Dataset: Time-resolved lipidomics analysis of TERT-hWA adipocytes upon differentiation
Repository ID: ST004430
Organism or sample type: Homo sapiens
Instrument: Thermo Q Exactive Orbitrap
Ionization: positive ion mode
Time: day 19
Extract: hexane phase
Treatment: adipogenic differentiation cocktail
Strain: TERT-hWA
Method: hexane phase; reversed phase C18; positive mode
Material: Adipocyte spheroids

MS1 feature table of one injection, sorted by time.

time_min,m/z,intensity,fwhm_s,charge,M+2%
12.31,283.1903,3.7e4,16,-,-
12.31,455.3138,3.6e4,88,-,-
12.35,569.4339,1.9e5,16,-,-
12.35,666.5312,7.7e4,11,-,-
12.35,671.4870,5.6e4,11,-,-
12.35,352.1029,3.6e4,21,-,-
12.39,427.8469,5.6e4,376,-,-
12.39,269.0744,5.0e4,121,-,-
12.39,293.1732,4.9e4,174,-,-
12.39,281.1650,3.8e4,115,-,-
12.44,736.6450,1.2e5,11,-,-
12.48,666.5667,1.8e5,13,1,-
12.48,381.2995,1.5e5,13,-,-
12.48,355.2823,5.8e4,33,-,-
12.48,434.7807,4.1e4,51,-,-
12.48,283.2259,3.5e4,113,-,-
12.48,567.8921,3.5e4,48,-,-
12.53,764.6399,8.7e4,24,1,-
12.53,551.5515,6.7e4,11,-,-
12.53,1042.2248,5.7e4,13,1,-
12.53,256.8507,5.6e4,108,-,-
12.53,571.4614,5.5e4,118,-,-
12.53,429.2613,4.4e4,110,-,-
12.53,400.2334,3.9e4,115,-,-
12.53,421.8889,3.5e4,24,-,-
12.57,769.5954,8.6e4,24,1,-
12.57,668.5826,7.2e4,16,1,-
12.57,699.4768,6.1e4,19,-,-
12.57,328.3211,4.4e4,118,-,-
12.57,280.2121,4.4e4,161,-,-
12.57,546.5460,3.9e4,13,-,-
12.57,303.2895,3.3e4,54,-,-
12.62,529.4621,2.6e5,14,1,-
12.62,597.4860,1.6e5,14,-,-
12.62,766.6557,1.4e5,22,1,-
12.62,1010.2895,1.1e5,11,1,87
12.62,710.6294,9.4e4,22,1,-
12.62,1021.7682,9.1e4,19,1,-
12.62,696.6134,6.1e4,16,-,-
12.62,521.4582,5.0e4,11,-,-
12.62,290.1962,4.0e4,118,-,-
12.62,766.5846,3.7e4,16,-,-
12.66,759.5539,1.4e5,19,1,-
12.66,717.5641,1.0e5,22,-,-
12.66,712.6089,1.0e5,24,1,-
12.66,590.3976,8.7e4,440,1,-
12.66,353.2679,8.3e4,14,-,-
12.66,620.5621,7.4e4,11,-,-
12.71,678.5671,2.5e5,27,-,-
12.71,683.5223,1.6e5,27,1,-
12.71,706.5983,6.7e4,30,-,-
12.71,604.7904,5.4e4,266,-,-
12.71,313.1619,4.0e4,126,-,-
12.71,742.7619,3.7e4,57,-,-
12.76,770.5425,1.9e5,16,1,-
12.76,775.4980,1.4e5,11,-,-
12.76,803.6375,7.5e4,22,-,-
12.76,260.1939,4.2e4,110,-,-
12.76,699.4967,4.0e4,27,-,-
12.76,384.3472,3.4e4,124,-,-
12.76,563.3697,3.3e4,22,-,-
12.80,621.4491,1.6e5,14,-,-
12.80,335.1747,4.3e4,97,-,-
12.80,798.6819,3.5e4,14,-,-
12.84,495.8344,5.8e4,373,-,-
12.84,536.8033,5.7e4,185,-,-
12.84,752.7911,5.1e4,279,-,-
12.84,674.7752,4.5e4,177,-,-
12.84,460.3059,4.2e4,24,-,-
12.84,253.1420,4.1e4,43,-,-
12.84,283.1753,4.0e4,30,-,-
12.84,432.2811,3.8e4,33,-,-
12.84,286.2742,3.5e4,65,-,-
12.84,422.2902,3.5e4,113,-,-
12.89,749.4820,1.4e5,16,1,-
12.89,679.5710,1.0e5,35,-,-
12.89,943.7370,9.7e4,22,1,-
12.89,604.5651,8.3e4,11,-,-
12.89,488.5039,7.6e4,25,-,-
12.89,906.8263,5.3e4,218,-,-
12.89,359.8590,4.4e4,172,-,-
12.89,439.8721,4.4e4,100,-,-
12.89,352.2482,4.3e4,107,-,-
12.89,1099.9019,3.9e4,11,-,-
12.94,744.5269,2.2e5,14,1,-
12.94,590.5515,2.1e5,16,1,-
12.94,492.4414,1.8e5,14,-,-
12.94,703.4724,1.3e5,8,-,-
12.94,576.4882,7.8e4,11,-,-
12.94,470.8123,6.7e4,577,-,-
12.94,538.8001,6.1e4,522,-,-
12.94,332.3312,5.3e4,196,-,-
12.94,672.7776,5.2e4,164,-,-
12.94,886.7682,4.9e4,175,-,-
12.94,313.2353,4.4e4,73,-,-
12.94,391.1075,4.4e4,172,-,-
12.94,385.2352,4.1e4,48,-,-
12.94,974.8108,4.0e4,11,-,-
12.94,393.2873,3.9e4,38,-,-
12.98,672.5249,6.3e4,40,-,-
12.98,276.8786,5.7e4,570,-,-
12.98,450.3579,4.6e4,124,-,-
12.98,964.7858,4.4e4,100,-,-
12.98,272.9442,3.8e4,43,-,-
12.98,544.8931,3.3e4,19,-,-
13.03,787.2545,1.0e5,11,-,-
13.03,468.8154,7.1e4,824,-,-
13.03,631.8098,4.8e4,169,-,-
13.03,448.3505,4.4e4,51,-,-
13.03,740.7651,4.3e4,102,-,-
13.03,308.2071,4.1e4,30,-,-
13.07,317.1151,1.4e5,188,-,-
13.07,666.5679,1.3e5,25,1,-
13.07,786.2535,1.1e5,14,-,-
13.07,409.2720,4.5e4,40,-,-
13.07,575.4904,4.4e4,21,-,-
13.07,702.5368,3.9e4,30,-,-
13.12,698.5939,5.0e4,16,-,-
13.12,719.8546,4.2e4,172,-,-
13.12,694.5992,3.7e4,11,-,-
13.12,337.2350,3.7e4,43,-,-
13.12,317.3052,3.5e4,35,-,-
13.12,429.8440,3.2e4,24,-,-
13.16,393.2992,2.0e5,188,1,-
13.16,351.0995,1.8e5,185,-,-
13.16,671.5226,7.9e4,22,-,-
13.16,348.9903,5.5e4,180,-,-
13.16,703.5471,4.2e4,16,-,-
13.16,278.2692,3.2e4,24,-,-
13.21,640.5520,2.9e5,21,1,-
13.21,645.5071,2.1e5,21,1,-
13.21,716.4677,8.7e4,13,-,-
13.21,668.5833,8.1e4,21,-,-
13.21,661.4807,5.7e4,13,-,-
13.21,557.4462,3.7e4,32,-,-
13.25,659.5004,1.5e5,13,-,-
13.25,350.9873,5.9e4,180,-,-
13.25,455.3137,4.7e4,57,-,-
13.30,652.6724,1.6e5,19,1,-
13.30,638.6567,1.5e5,27,1,-
13.30,666.6040,5.9e4,13,-,-
13.30,271.1154,5.2e4,183,-,-
13.30,269.0745,4.9e4,45,-,-
13.30,352.2334,4.1e4,16,-,-
13.34,596.6096,1.3e5,16,1,-
13.34,624.6415,8.2e4,24,-,-
13.34,311.1468,4.0e4,43,-,-
13.34,346.2226,3.3e4,35,-,-
13.39,818.1894,1.9e5,19,1,63
13.39,640.5870,1.8e5,19,1,-
13.39,339.2891,7.3e4,19,-,-
13.39,399.1783,4.1e4,172,-,-
13.43,529.4624,1.1e5,16,-,-
13.43,271.0330,5.7e4,48,-,-
13.43,312.2529,4.2e4,183,-,-
13.43,504.8604,3.7e4,24,-,-
13.47,813.6585,2.0e5,16,1,-
13.47,808.7029,1.4e5,19,1,-
13.47,567.3218,6.7e4,188,-,-
13.47,269.1362,5.3e4,185,-,-
13.47,267.1578,5.2e4,462,-,-
13.47,787.6425,4.8e4,16,-,-
13.47,381.3412,3.8e4,45,-,-
13.47,276.2173,3.7e4,35,-,-
13.52,607.4707,1.8e5,13,1,-
13.52,563.8219,4.8e4,483,-,-
13.52,304.3000,4.6e4,24,-,-
13.52,284.9935,3.7e4,54,-,-
13.56,1117.2455,5.6e4,13,1,-
13.56,514.8762,4.7e4,185,-,-
13.56,1116.2452,4.5e4,11,-,-
13.56,265.1802,3.9e4,35,-,-
13.61,811.6417,8.5e4,56,-,-
13.61,1085.3099,6.6e4,11,1,-
13.61,299.1468,5.6e4,182,-,-
13.61,751.5627,3.3e4,19,-,-
13.65,726.2866,1.5e5,13,1,-
13.65,273.1388,6.4e4,977,-,-
13.65,328.3212,4.0e4,48,-,-
13.70,408.9182,5.1e4,451,-,-
13.74,349.0602,4.7e4,182,-,-
13.78,711.5526,1.5e5,16,1,-
13.78,730.5989,1.4e5,16,1,-
13.78,704.5812,1.1e5,13,-,-
13.78,734.6291,6.3e4,21,-,-
13.78,409.3309,5.0e4,21,-,-
13.83,706.5989,2.4e5,32,1,-
13.83,764.6759,7.6e4,16,-,-
13.83,738.6274,5.2e4,13,-,-
13.87,771.6105,2.4e5,27,1,-
13.87,786.5732,1.7e5,13,1,-
13.87,792.6722,8.2e4,19,-,-
13.87,288.1806,5.1e4,266,-,-
13.92,717.4822,2.4e5,11,1,-
13.92,637.5405,2.4e5,11,-,-
13.92,770.6474,1.7e5,16,1,-
13.92,659.4758,1.7e5,16,-,-
13.92,793.6139,1.5e5,16,1,-
13.92,724.6088,1.4e5,13,-,-
13.92,682.5483,1.1e5,11,-,-
13.92,695.5998,8.4e4,32,-,-
13.92,571.4619,8.2e4,51,-,-
13.92,346.0096,6.5e4,325,-,-
13.92,762.8198,6.3e4,188,-,-
13.92,300.2169,6.3e4,266,-,-
13.92,429.3190,5.4e4,62,-,-
13.92,400.2330,5.3e4,13,-,-
13.92,389.3458,5.2e4,35,-,-
13.92,326.3417,4.2e4,43,-,-
13.96,808.7026,2.3e5,19,1,-
13.96,1049.7993,2.2e5,19,1,31
13.96,795.4973,1.8e5,13,1,-
13.96,863.4859,1.5e5,13,-,-
13.96,549.4720,1.5e5,11,-,-
13.96,744.5001,1.1e5,11,-,-
13.96,750.5599,1.0e5,185,-,-
13.96,785.4666,8.7e4,11,-,-
13.96,931.4713,8.0e4,11,-,-
13.96,329.2300,6.0e4,400,-,-
13.96,832.7023,5.9e4,40,-,-
13.96,777.8133,5.5e4,260,-,-
13.96,285.2983,5.4e4,123,-,-
13.96,260.1939,5.1e4,118,-,-
13.96,811.7214,5.1e4,24,-,-
13.96,377.3265,5.0e4,38,-,-
13.96,253.2161,4.5e4,212,-,-
13.96,384.3472,4.1e4,53,-,-
14.01,355.2824,1.1e5,22,-,-
14.01,441.7883,7.4e4,271,-,-
14.01,560.4232,7.1e4,209,-,-
14.01,615.4864,5.8e4,19,-,-
14.01,281.1651,4.6e4,78,-,-
14.01,289.1411,4.1e4,19,-,-
14.05,740.6389,2.3e5,22,1,-
14.05,745.5935,2.0e5,24,1,-
14.05,642.5686,1.5e5,13,-,-
14.05,798.5725,9.4e4,13,-,-
14.05,806.6865,7.4e4,64,-,-
14.05,393.2877,6.8e4,40,-,-
14.05,837.6591,5.6e4,24,-,-
14.05,285.2424,4.8e4,16,-,-
14.05,719.8553,4.6e4,64,-,-
14.05,448.3507,4.2e4,35,-,-
14.05,303.2894,3.9e4,72,-,-
14.10,505.3642,8.2e4,333,-,-
14.14,464.3740,1.7e5,508,-,-
14.14,263.0816,4.3e4,35,-,-
14.14,283.2261,4.0e4,64,-,-
14.19,694.5976,1.2e5,51,-,-
14.19,860.2718,1.1e5,11,-,-
14.19,861.2744,9.9e4,14,-,-
14.19,732.6130,8.8e4,27,-,-
14.19,438.3493,5.3e4,54,-,-
14.19,308.2071,4.3e4,40,-,-
14.23,746.5418,1.6e5,11,-,-
14.23,317.1152,1.5e5,75,-,-
14.23,808.6227,1.1e5,22,-,-
14.23,699.5538,7.3e4,30,1,-
14.23,712.5567,4.9e4,19,-,-
14.23,497.4248,4.8e4,27,-,-
14.23,674.7756,4.3e4,16,-,-
14.23,359.2543,4.2e4,48,-,-
14.23,312.2531,4.0e4,51,-,-
14.23,288.9223,4.0e4,19,-,-
14.23,332.9159,3.9e4,51,-,-
14.28,685.4364,2.3e5,180,-,-
14.28,780.5939,1.5e5,11,1,-
14.28,430.2442,1.3e5,56,-,-
14.28,751.4979,1.1e5,11,-,-
14.28,785.5479,9.3e4,19,-,-
14.28,702.4136,5.7e4,38,-,-
14.28,352.2483,4.6e4,67,-,-
14.28,631.4918,4.6e4,35,-,-
14.28,557.4466,4.2e4,19,-,-
14.28,476.9055,4.0e4,51,-,-
14.32,351.0997,1.8e5,59,-,-
14.32,536.8034,5.3e4,59,-,-
14.37,253.2163,4.1e4,16,-,-
14.37,284.9937,4.0e4,27,-,-
14.41,807.5614,2.2e5,11,1,-
14.46,802.6063,2.3e5,13,1,-
14.46,689.5126,1.9e5,24,1,-
14.46,352.1030,4.3e4,37,-,-
14.46,362.7595,4.0e4,21,-,-
14.55,806.6095,2.6e5,13,1,-
14.55,783.5333,2.1e5,13,1,-
14.55,799.5075,1.3e5,13,-,-
14.55,892.2088,5.9e4,11,-,-
14.55,285.2428,4.2e4,19,-,-
14.59,857.6639,2.8e5,16,1,-
14.59,553.4602,2.4e5,54,1,-
14.64,267.1207,4.3e4,29,-,-
14.64,434.7809,4.3e4,13,-,-
14.68,415.2727,6.8e4,51,-,-
14.68,269.0746,4.5e4,40,-,-
14.68,283.1513,3.9e4,40,-,-
14.72,385.2352,4.3e4,32,-,-
14.77,831.6480,1.1e5,24,-,-
14.77,558.8575,1.1e5,511,-,-
14.77,855.6479,9.6e4,21,1,-
14.77,271.0331,6.5e4,48,-,-
14.77,271.1154,4.5e4,70,-,-
14.77,429.2615,4.5e4,29,-,-
14.77,391.1076,4.4e4,35,-,-
14.77,359.8593,4.0e4,40,-,-
14.77,337.2351,3.9e4,24,-,-
14.81,348.9905,6.3e4,51,-,-
14.81,450.3583,5.2e4,51,-,-
14.81,349.0604,5.1e4,56,-,-
14.81,442.3036,5.0e4,37,-,-
14.86,865.6897,1.7e5,48,1,-
14.86,694.7190,1.0e5,16,1,-
14.86,631.5546,7.3e4,11,-,-
14.86,787.6426,6.6e4,13,-,-
14.86,299.1470,6.1e4,43,-,-
14.86,782.6869,5.9e4,19,-,-
14.86,732.6140,5.4e4,13,-,-
14.86,606.7873,5.0e4,51,-,-
14.86,456.2305,4.5e4,51,-,-
14.90,454.2934,4.1e4,40,-,-
14.95,755.5616,2.2e5,8,-,-
14.95,813.6589,1.7e5,37,1,-
14.95,860.7340,1.5e5,48,1,-
14.95,301.1618,4.6e4,62,-,-
14.99,762.6607,2.5e5,16,1,-
14.99,808.7033,1.9e5,37,-,-
14.99,619.5282,1.5e5,13,-,-
14.99,614.5729,1.1e5,11,-,-
15.04,549.4878,1.8e5,13,1,-
15.04,753.6780,1.8e5,30,-,-
15.04,411.3470,1.4e5,16,-,-
15.04,687.5043,1.2e5,24,-,-
15.04,682.8065,1.1e5,704,-,-
15.04,821.6470,1.1e5,27,-,-
15.04,410.3346,7.9e4,21,-,-
15.04,823.5263,7.8e4,27,-,-
15.04,974.8123,6.1e4,134,-,-
15.04,393.2880,5.5e4,54,-,-
15.04,687.4745,5.0e4,19,-,-
15.08,736.5437,6.1e4,27,-,-
15.08,682.4867,5.4e4,24,-,-
15.08,710.5638,5.4e4,21,-,-
15.08,305.2523,4.4e4,64,-,-
15.08,304.3001,4.0e4,37,-,-
15.12,377.3265,4.9e4,40,-,-
15.12,289.1413,4.0e4,40,-,-
15.17,934.2909,1.6e5,11,1,-
15.17,263.0817,5.1e4,43,-,-
15.22,760.6453,2.3e5,16,1,-
15.22,765.6029,7.6e4,11,-,-
15.22,310.9131,5.7e4,448,-,-
15.22,831.6475,4.1e4,11,-,-
15.26,724.6458,2.9e5,30,1,-
15.26,755.5379,2.9e5,24,1,-
15.26,577.5188,1.1e5,11,-,-
15.26,745.5131,9.4e4,24,-,-
15.26,798.6819,7.6e4,21,-,-
15.26,891.5170,6.9e4,21,-,-
15.26,268.1756,5.1e4,116,-,-
15.26,313.2354,5.0e4,73,-,-
15.26,460.3058,4.4e4,19,-,-
15.30,1077.8315,1.9e5,30,1,31
15.30,359.2406,1.6e5,363,-,-
15.30,812.7300,6.1e4,16,-,-
15.30,429.3194,5.8e4,199,-,-
15.30,514.8762,5.4e4,150,-,-
15.35,722.6291,2.4e5,16,1,-
15.35,896.7971,5.9e4,373,-,-
15.35,728.5887,5.7e4,11,-,-
15.35,817.6839,5.4e4,16,-,-
15.35,288.2169,4.7e4,22,-,-
15.40,295.2118,4.8e4,196,-,-
15.40,276.2172,4.3e4,64,-,-
15.44,383.3153,2.5e5,24,1,-
15.44,740.6762,1.4e5,16,-,-
15.44,726.6587,9.4e4,24,-,-
15.44,305.2526,5.1e4,24,-,-
15.44,891.7057,4.6e4,24,-,-
15.49,624.8480,2.6e5,734,-,-
15.49,670.5991,2.3e5,38,1,-
15.49,821.5172,1.3e5,11,-,-
15.49,1051.8152,9.3e4,11,-,-
15.49,462.1471,5.7e4,174,-,-
15.53,290.8668,4.9e4,27,-,-
15.53,476.9055,4.2e4,32,-,-
15.57,717.5438,1.6e5,21,1,-
15.57,614.8192,1.4e5,454,-,-
15.57,571.4352,5.2e4,32,-,-
15.57,271.0331,5.1e4,32,-,-
15.57,563.8224,5.1e4,78,-,-
15.57,450.3583,5.1e4,48,-,-
15.62,774.5746,1.7e5,13,-,-
15.62,779.5298,1.5e5,11,-,-
15.62,755.5613,1.3e5,13,-,-
15.62,640.5887,8.1e4,11,-,-
15.62,701.4095,5.3e4,99,-,-
15.62,850.7500,5.2e4,11,-,-
15.62,356.3889,3.8e4,11,-,-
15.66,438.3493,4.7e4,32,-,-
15.66,606.7882,4.6e4,29,-,-
